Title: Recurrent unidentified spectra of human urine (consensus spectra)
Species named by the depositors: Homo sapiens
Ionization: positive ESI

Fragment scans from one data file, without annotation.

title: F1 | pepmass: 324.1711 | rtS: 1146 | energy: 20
# MZ, rel_int
277.853, 0.009
278.100, 0.026
324.171, 1.000
$$$$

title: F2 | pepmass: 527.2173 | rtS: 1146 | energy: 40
# MZ, rel_int
223.064, 0.070
239.096, 0.050
241.075, 0.174
283.086, 1.000
301.096, 0.444
365.069, 0.043
$$$$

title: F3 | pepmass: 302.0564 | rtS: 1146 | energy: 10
# MZ, rel_int
242.035, 0.021
279.053, 0.006
284.178, 0.008
285.181, 0.007
302.056, 1.000
$$$$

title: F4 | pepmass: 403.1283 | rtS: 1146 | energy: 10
# MZ, rel_int
178.225, 0.005
245.106, 0.018
287.117, 0.036
343.107, 0.065
343.134, 0.030
361.145, 0.037
362.104, 0.043
380.115, 0.013
403.128, 1.000
$$$$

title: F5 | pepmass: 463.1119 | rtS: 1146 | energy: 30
# MZ, rel_int
156.980, 0.197
174.990, 1.000
184.986, 0.055
243.090, 0.042
261.100, 0.052
287.079, 0.098
401.111, 0.084
419.122, 0.073
$$$$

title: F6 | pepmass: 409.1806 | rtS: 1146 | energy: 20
# MZ, rel_int
189.103, 0.201
233.115, 0.224
233.153, 0.147
409.184, 1.000
$$$$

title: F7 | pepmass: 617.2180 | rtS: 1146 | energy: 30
# MZ, rel_int
119.086, 0.172
177.128, 0.231
203.072, 0.077
205.122, 0.048
212.078, 0.339
219.060, 0.090
224.096, 0.232
233.101, 1.000
242.107, 0.867
261.080, 0.055
275.112, 0.054
279.090, 0.148
297.101, 0.041
483.207, 0.077
$$$$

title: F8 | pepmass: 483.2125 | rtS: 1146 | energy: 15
# MZ, rel_int
283.086, 0.034
307.152, 0.015
307.190, 0.008
455.206, 0.063
483.213, 1.000
$$$$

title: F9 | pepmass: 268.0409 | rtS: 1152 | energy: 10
# MZ, rel_int
100.076, 0.038
226.019, 0.101
240.046, 0.872
244.885, 0.171
245.048, 0.038
245.070, 0.051
250.144, 0.080
257.068, 0.062
263.060, 0.042
268.041, 1.000
$$$$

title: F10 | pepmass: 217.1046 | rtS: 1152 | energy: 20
# MZ, rel_int
217.105, 1.000
$$$$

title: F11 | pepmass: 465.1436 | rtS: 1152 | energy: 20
# MZ, rel_int
289.106, 0.005
289.141, 0.027
465.144, 1.000
$$$$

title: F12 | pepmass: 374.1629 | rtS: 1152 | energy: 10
# MZ, rel_int
86.090, 0.026
107.858, 0.026
122.917, 0.026
140.076, 0.028
156.077, 0.042
207.137, 0.039
233.121, 0.028
235.132, 0.104
253.143, 0.067
332.957, 0.208
350.966, 0.059
356.155, 0.030
357.137, 0.071
374.162, 1.000
$$$$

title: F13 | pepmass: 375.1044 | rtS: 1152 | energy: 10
# MZ, rel_int
171.079, 1.000
211.074, 0.062
311.089, 0.045
375.104, 0.200
$$$$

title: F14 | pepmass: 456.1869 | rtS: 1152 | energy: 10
# MZ, rel_int
263.092, 0.041
279.158, 0.060
280.055, 0.052
280.159, 0.118
281.076, 0.258
299.088, 0.050
341.051, 0.061
410.064, 0.031
411.056, 0.062
428.069, 0.034
429.067, 0.122
437.104, 0.037
439.050, 0.032
456.191, 1.000
$$$$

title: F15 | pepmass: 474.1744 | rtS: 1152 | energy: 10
# MZ, rel_int
88.987, 0.027
135.054, 0.025
150.082, 0.024
178.214, 0.039
187.023, 0.028
213.136, 0.028
253.125, 0.025
298.141, 0.032
301.092, 0.029
367.909, 0.025
378.177, 0.028
408.737, 0.029
464.920, 0.024
474.173, 1.000
$$$$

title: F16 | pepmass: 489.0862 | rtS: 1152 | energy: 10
# MZ, rel_int
313.109, 0.044
322.092, 0.030
368.067, 0.146
386.079, 0.109
409.094, 0.064
409.129, 0.102
429.053, 0.233
447.064, 0.646
448.025, 0.080
465.074, 0.103
466.034, 0.329
470.082, 0.031
484.044, 0.071
489.086, 1.000
$$$$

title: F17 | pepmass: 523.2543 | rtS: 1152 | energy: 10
# MZ, rel_int
70.932, 0.012
73.905, 0.012
100.066, 0.014
159.898, 0.012
175.935, 0.012
178.231, 0.014
237.032, 0.012
329.211, 0.067
347.075, 0.012
347.221, 0.027
357.413, 0.012
399.138, 0.014
484.117, 0.012
523.254, 1.000
$$$$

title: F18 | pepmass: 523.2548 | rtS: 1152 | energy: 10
# MZ, rel_int
87.019, 0.015
167.826, 0.013
173.996, 0.015
176.838, 0.013
237.997, 0.013
329.211, 0.048
330.141, 0.016
347.223, 0.015
356.115, 0.012
371.680, 0.015
475.084, 0.012
487.410, 0.015
500.349, 0.014
523.254, 1.000
$$$$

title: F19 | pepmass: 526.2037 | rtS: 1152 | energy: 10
# MZ, rel_int
114.066, 1.000
291.031, 0.045
351.064, 0.052
466.057, 0.077
$$$$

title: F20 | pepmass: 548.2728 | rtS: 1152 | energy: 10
# MZ, rel_int
84.023, 0.012
92.048, 0.011
172.895, 0.010
200.156, 0.010
228.929, 0.011
323.228, 0.011
362.138, 0.011
373.027, 0.018
390.081, 0.013
411.479, 0.010
444.999, 0.010
514.869, 0.011
522.148, 0.011
548.272, 1.000
$$$$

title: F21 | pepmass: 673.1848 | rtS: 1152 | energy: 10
# MZ, rel_int
53.040, 0.023
394.282, 0.042
396.296, 0.029
593.226, 0.130
673.184, 1.000
$$$$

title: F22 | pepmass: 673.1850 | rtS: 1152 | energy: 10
# MZ, rel_int
63.949, 0.023
73.911, 0.039
78.067, 0.026
114.066, 0.047
176.972, 0.039
191.860, 0.031
257.014, 0.041
331.122, 0.040
388.171, 0.040
407.945, 0.045
497.206, 0.040
522.556, 0.043
593.229, 0.081
673.185, 1.000
$$$$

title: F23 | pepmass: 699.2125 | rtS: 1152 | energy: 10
# MZ, rel_int
71.002, 0.047
114.066, 0.071
168.015, 0.054
198.867, 0.057
271.166, 0.056
440.870, 0.056
462.505, 0.062
542.371, 0.053
551.733, 0.062
587.545, 0.051
591.297, 0.060
619.257, 0.120
686.410, 0.061
699.212, 1.000
$$$$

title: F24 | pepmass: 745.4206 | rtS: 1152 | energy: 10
# MZ, rel_int
131.858, 0.039
144.020, 0.039
148.906, 0.039
176.786, 0.040
178.226, 0.104
308.947, 0.043
432.045, 0.038
462.656, 0.038
524.532, 0.039
569.086, 0.067
582.871, 0.039
669.177, 0.043
718.616, 0.039
745.420, 1.000
$$$$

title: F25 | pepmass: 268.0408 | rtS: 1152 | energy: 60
# MZ, rel_int
51.940, 0.053
56.965, 0.136
84.960, 0.066
91.054, 0.068
116.966, 0.248
139.982, 0.102
141.998, 0.166
158.988, 0.108
177.998, 0.071
178.225, 0.056
180.013, 0.059
188.896, 0.150
198.024, 1.000
206.907, 0.082
$$$$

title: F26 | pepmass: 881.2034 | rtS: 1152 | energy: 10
# MZ, rel_int
311.043, 0.060
451.054, 0.043
469.065, 1.000
510.092, 0.067
529.138, 0.609
529.213, 0.046
705.168, 0.148
$$$$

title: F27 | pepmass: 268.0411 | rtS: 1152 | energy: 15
# MZ, rel_int
222.149, 0.049
226.019, 0.125
226.875, 0.041
240.046, 1.000
244.885, 0.198
245.069, 0.061
250.144, 0.068
268.039, 0.221
$$$$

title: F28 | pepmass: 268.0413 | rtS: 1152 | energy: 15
# MZ, rel_int
226.019, 0.153
226.875, 0.043
240.046, 1.000
244.885, 0.307
245.048, 0.055
250.143, 0.090
250.159, 0.291
268.039, 0.191
$$$$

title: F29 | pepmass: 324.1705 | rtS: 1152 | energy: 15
# MZ, rel_int
52.960, 0.018
95.863, 0.019
126.023, 0.018
131.070, 0.032
132.073, 0.021
148.138, 0.010
157.985, 0.018
218.232, 0.019
282.906, 0.019
301.073, 0.022
301.095, 0.019
317.684, 0.017
324.170, 1.000
$$$$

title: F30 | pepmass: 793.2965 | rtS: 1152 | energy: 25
# MZ, rel_int
60.044, 0.133
160.043, 1.000
162.055, 0.140
178.229, 0.100
190.050, 0.547
216.139, 0.292
234.149, 0.150
275.085, 0.084
321.091, 0.158
323.108, 0.069
392.172, 0.090
410.182, 0.080
630.405, 0.069
771.305, 0.076
$$$$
